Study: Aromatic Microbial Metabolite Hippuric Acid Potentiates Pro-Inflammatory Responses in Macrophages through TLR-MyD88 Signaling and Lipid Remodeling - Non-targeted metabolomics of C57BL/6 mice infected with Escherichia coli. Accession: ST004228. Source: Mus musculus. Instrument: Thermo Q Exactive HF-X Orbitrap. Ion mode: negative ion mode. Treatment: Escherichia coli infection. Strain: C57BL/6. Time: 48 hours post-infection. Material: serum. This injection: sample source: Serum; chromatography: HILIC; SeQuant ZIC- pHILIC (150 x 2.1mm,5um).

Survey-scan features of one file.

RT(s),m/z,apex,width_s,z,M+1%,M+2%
611,314.9056,1.2e6,25,-,-,-
611,87.0451,1.0e6,53,-,-,-
611,308.0576,3.9e5,42,-,-,-
611,510.8593,2.7e5,12,-,-,-
611,194.9412,2.3e5,12,-,-,-
611,80.9651,2.2e5,41,-,-,-
612,238.9771,5.2e5,7,-,-,-
612,412.8704,3.9e5,17,-,-,-
612,394.8558,3.1e5,18,-,-,-
612,198.9179,2.9e5,16,-,-,-
613,91.0221,2.5e6,37,-,-,-
613,96.9678,6.0e5,14,-,-,-
613,71.0138,4.1e5,5,-,-,-
613,123.9020,2.7e5,42,-,-,-
613,275.0218,2.6e5,7,-,-,-
614,138.0196,2.8e6,6,-,-,-
614,425.0810,1.0e6,12,1,17,9
614,481.0008,8.9e5,14,1,12,52
614,230.9917,8.3e5,10,-,-,-
614,96.9771,4.5e5,28,-,-,-
614,239.9967,2.2e5,12,-,-,-
615,143.1077,2.0e6,27,-,-,-
615,156.9460,1.1e6,36,-,-,-
615,135.0297,8.7e5,3,-,-,-
615,356.9996,5.5e5,19,-,-,-
615,328.9739,4.6e5,10,-,-,-
615,578.9781,3.2e5,12,-,-,-
615,316.9543,1.8e5,12,-,-,-
617,115.0764,1.6e6,53,-,-,-
618,121.0294,1.5e6,26,-,-,-
618,101.0607,1.4e6,20,-,-,-
618,454.8388,2.9e5,17,-,-,-
618,368.0592,1.8e5,12,-,-,-
618,133.0279,1.7e5,8,-,-,-
618,423.9792,1.7e5,12,-,-,-
619,356.8618,3.3e5,32,-,-,-
619,276.9798,2.0e5,14,-,-,-
620,75.0087,6.2e5,10,-,-,-
620,439.0191,2.8e5,8,-,-,-
620,274.1410,2.8e5,11,-,-,-
